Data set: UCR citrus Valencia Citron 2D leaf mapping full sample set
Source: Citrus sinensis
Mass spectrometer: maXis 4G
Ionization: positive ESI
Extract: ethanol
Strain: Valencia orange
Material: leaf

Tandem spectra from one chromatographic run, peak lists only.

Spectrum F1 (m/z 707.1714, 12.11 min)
210.012	25
224.072	28
231.100	29
267.004	45
286.807	36
297.082	35
297.140	26
299.061	27
301.055	30
315.924	23
342.023	25
346.158	23
349.804	33
360.038	25
371.102	37
372.103	56
373.101	35
408.897	26
441.303	28
445.130	31
447.117	32
448.116	26
475.295	37
632.563	26
680.922	26
696.003	41
704.762	32
707.175	999

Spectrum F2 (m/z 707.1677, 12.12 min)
184.879	60
215.995	40
225.041	66
255.035	58
260.868	36
266.997	38
270.981	60
273.916	54
281.052	34
284.026	32
285.119	44
301.048	42
323.150	32
356.073	44
357.050	34
373.092	38
437.997	32
446.692	32
449.276	46
465.101	32
474.818	46
522.825	30
523.707	52
538.971	34
577.875	32
658.985	40
705.552	40
707.169	999

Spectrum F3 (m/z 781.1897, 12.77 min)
167.058	29
209.028	19
223.056	21
225.046	35
237.983	19
243.977	21
267.002	17
281.059	24
285.008	25
298.082	23
301.058	33
326.959	17
356.076	80
357.062	33
373.102	35
374.104	18
445.107	31
446.128	38
467.247	22
505.114	23
506.109	35
535.232	22
555.179	19
615.495	21
653.494	25
779.102	36
779.477	26
781.189	999

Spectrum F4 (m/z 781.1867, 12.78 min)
148.049	22
183.858	23
192.171	17
227.057	23
253.950	17
284.810	19
297.085	45
299.200	19
301.059	21
304.146	19
328.977	19
355.080	39
357.065	49
358.085	25
359.026	28
371.104	57
372.105	54
373.097	26
374.096	26
417.164	19
431.097	27
446.114	30
563.086	21
583.922	18
777.355	26
778.546	30
779.488	51
781.188	999

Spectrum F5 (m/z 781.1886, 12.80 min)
208.900	37
220.952	37
232.093	49
233.111	42
240.112	37
255.083	37
278.039	37
285.009	44
299.080	64
355.069	44
356.086	44
357.071	67
361.007	44
371.108	80
372.104	62
373.099	52
374.103	59
386.909	40
394.794	38
432.078	57
446.121	74
447.889	44
448.128	67
454.002	44
477.840	49
613.031	47
744.228	42
781.188	999

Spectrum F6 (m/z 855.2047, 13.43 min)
91.056	56
223.064	75
224.061	58
229.034	56
239.097	71
266.999	131
268.945	84
271.124	69
281.052	116
285.014	93
287.010	92
298.092	77
299.058	123
343.019	69
353.866	62
356.067	65
357.069	146
358.062	69
359.031	88
371.089	84
372.102	183
374.097	80
445.130	77
446.128	105
447.110	114
521.135	67
807.786	62
855.199	999

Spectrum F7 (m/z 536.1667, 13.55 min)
137.055	75
147.066	180
149.046	128
165.094	90
190.906	152
197.066	96
208.985	78
225.048	93
227.121	75
265.026	149
266.992	109
281.053	600
283.053	156
299.061	999
300.028	96
300.067	302
344.911	78
344.982	100
345.987	128
364.931	109
405.007	93
415.040	137
503.108	286
504.112	339
504.378	81
506.092	87
519.140	265
521.141	121

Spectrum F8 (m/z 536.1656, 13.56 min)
149.044	253
167.055	134
221.083	101
239.091	106
265.018	139
281.051	493
282.049	199
282.282	168
283.029	137
299.062	937
300.066	284
301.063	157
326.968	80
341.165	80
344.971	124
359.032	126
415.037	462
415.983	75
416.032	101
503.111	999
504.106	145
505.114	297
506.112	142
519.140	521
520.135	258
521.141	410
534.264	83
536.169	643

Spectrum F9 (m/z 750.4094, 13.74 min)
219.095	93
287.115	30
332.154	31
409.222	37
487.197	31
653.320	53
693.356	89
694.371	37
695.357	66
707.201	35
709.381	999
710.384	462
711.382	485
712.377	143

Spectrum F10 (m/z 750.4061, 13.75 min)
471.150	39
487.184	33
693.350	93
695.363	56
709.380	999
710.386	375
711.379	367
712.385	116
750.404	41

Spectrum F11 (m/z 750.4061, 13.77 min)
331.138	31
387.208	33
471.153	46
487.184	30
693.347	106
694.349	43
695.352	78
709.382	999
710.383	454
711.381	472
712.381	162

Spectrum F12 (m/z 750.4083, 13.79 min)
693.345	80
709.381	999
710.384	434
711.380	442
712.383	145
713.381	30

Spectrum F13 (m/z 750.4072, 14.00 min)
189.158	34
253.065	30
299.036	37
331.139	37
333.056	34
387.214	35
425.247	45
471.158	59
473.157	77
487.180	31
521.225	42
693.346	120
694.348	52
695.338	41
709.297	57
709.379	999
710.385	458
710.471	44
711.381	607
712.386	178
713.398	54

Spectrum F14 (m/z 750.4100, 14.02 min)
147.118	110
219.089	50
237.112	68
253.096	120
285.122	48
331.139	77
366.925	56
381.248	62
387.184	95
387.210	110
406.746	56
410.227	48
414.991	48
471.156	68
588.235	54
693.334	95
693.373	118
694.347	70
695.356	54
707.009	68
709.014	50
709.293	56
709.386	999
709.851	50
710.384	446
711.331	75
711.378	379
712.373	99

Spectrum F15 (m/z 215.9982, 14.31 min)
87.977	413
90.973	54
135.923	59
143.994	98
147.039	62
153.936	74
161.976	56
165.983	68
170.944	45
173.059	56
173.988	999
174.998	56
175.987	54
188.077	86
193.003	86
201.996	89
202.098	77
211.965	68

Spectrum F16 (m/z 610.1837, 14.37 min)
111.088	78
147.081	63
149.042	184
150.037	63
167.058	59
221.082	211
222.084	76
239.094	254
266.998	127
281.048	139
285.009	163
299.060	340
300.063	76
344.953	53
355.070	999
356.068	329
357.067	120
358.067	65
364.926	59
373.082	99
402.999	65
415.040	101
418.995	74
419.992	78
424.853	65
577.071	59
577.127	101
610.179	836

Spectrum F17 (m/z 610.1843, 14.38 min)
147.062	83
149.044	108
221.077	184
225.042	83
239.095	221
267.000	122
281.053	205
285.008	147
286.006	81
299.065	242
300.066	163
326.956	87
344.972	180
355.072	999
356.068	320
357.074	244
371.093	122
371.113	99
401.986	87
415.036	127
415.079	78
416.032	69
418.989	78
419.999	99
577.121	145
578.106	157
580.127	69
610.180	797

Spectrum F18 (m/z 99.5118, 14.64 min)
88.004	999
89.001	124
97.009	702
97.999	173

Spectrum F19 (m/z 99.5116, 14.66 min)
78.998	320
83.996	97
87.007	97
88.004	890
88.104	42
89.002	383
92.946	63
97.009	999
98.007	232

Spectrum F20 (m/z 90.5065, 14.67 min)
77.998	32
78.998	328
79.996	66
83.997	53
88.004	999
89.001	220

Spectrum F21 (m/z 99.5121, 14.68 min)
77.999	79
78.941	57
78.998	288
79.998	59
83.996	198
84.944	42
84.993	62
87.005	185
88.003	579
89.001	180
90.948	55
91.989	59
93.004	79
97.009	999
97.103	70
98.006	383

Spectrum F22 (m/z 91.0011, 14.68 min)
79.000	253
79.995	82
83.997	119
84.993	58
88.004	999
89.002	365

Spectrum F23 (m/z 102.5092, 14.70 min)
79.017	757
81.997	520
82.992	214
88.023	799
88.864	64
91.002	999
92.001	329
93.960	114
94.004	255
98.999	210
100.007	265

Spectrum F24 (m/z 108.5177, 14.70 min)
78.001	222
80.936	124
82.999	189
87.005	999
87.036	104
96.009	392
98.014	411
98.950	124
99.946	91

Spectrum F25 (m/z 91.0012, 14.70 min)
79.000	425
79.997	120
82.996	65
83.995	78
87.002	201
88.004	999
88.064	37
88.985	83
89.003	316

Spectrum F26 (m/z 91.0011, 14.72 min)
75.918	120
78.998	388
79.019	107
79.996	339
81.996	143
83.996	183
84.994	116
87.003	526
88.004	999
88.030	210
89.000	326
89.088	103

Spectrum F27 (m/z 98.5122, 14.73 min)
79.002	101
82.994	75
86.006	185
87.004	999
88.004	195
90.947	46
95.011	91
96.011	469
97.009	199

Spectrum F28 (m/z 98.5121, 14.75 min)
77.998	126
78.999	152
79.018	95
86.004	32
87.004	999
88.004	181
88.948	77
90.009	115
96.009	643
97.008	86

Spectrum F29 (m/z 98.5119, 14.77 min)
77.999	258
79.000	111
81.960	66
86.009	81
87.004	999
87.108	84
88.003	345
89.004	102
89.964	75
90.007	84
90.947	75
96.009	555
97.000	81

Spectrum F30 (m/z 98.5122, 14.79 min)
78.000	194
79.001	55
79.028	58
86.003	45
87.004	999
87.103	58
88.001	49
88.021	42
88.950	42
90.948	37
90.988	33
95.995	87
96.008	133
97.009	90

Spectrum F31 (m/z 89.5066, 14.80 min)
77.999	240
86.006	164
87.004	999
88.005	55

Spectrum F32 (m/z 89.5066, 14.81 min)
77.003	41
77.999	213
79.000	31
86.006	35
87.004	999

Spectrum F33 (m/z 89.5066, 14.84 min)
77.999	251
86.007	41
87.004	999

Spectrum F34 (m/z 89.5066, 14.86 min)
77.999	252
82.997	75
86.006	144
87.004	999

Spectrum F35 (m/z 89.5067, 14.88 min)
77.999	259
82.997	67
86.006	72
87.004	999
88.005	31

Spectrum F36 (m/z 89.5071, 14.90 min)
77.002	32
77.999	206
82.996	40
86.006	102
87.004	999

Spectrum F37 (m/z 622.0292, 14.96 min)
98.007	91
185.087	87
204.974	67
217.941	50
229.915	74
230.925	64
247.934	54
248.910	47
266.995	57
270.919	54
289.913	50
290.932	91
331.961	121
351.957	114
353.951	94
382.789	44
393.971	67
413.982	151
436.969	118
455.991	67
592.011	74
622.028	999

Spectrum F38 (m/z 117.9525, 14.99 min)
74.936	238
76.932	112
77.999	473
78.998	200
82.994	77
84.941	84
85.005	91
85.921	77
86.978	105
87.004	662
88.007	266
90.952	309
92.945	91
92.997	105
96.010	224
97.009	326
98.007	123
98.942	74
99.015	98
99.934	137
99.948	280
100.944	109
106.011	144
107.021	91
107.949	105
109.946	137
113.965	999
114.963	119

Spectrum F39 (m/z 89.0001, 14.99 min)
77.998	844
78.998	67
82.934	81
82.997	138
84.970	85
87.004	999

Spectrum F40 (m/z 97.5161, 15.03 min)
77.002	90
77.998	239
82.994	132
87.005	999
89.996	69
96.008	254
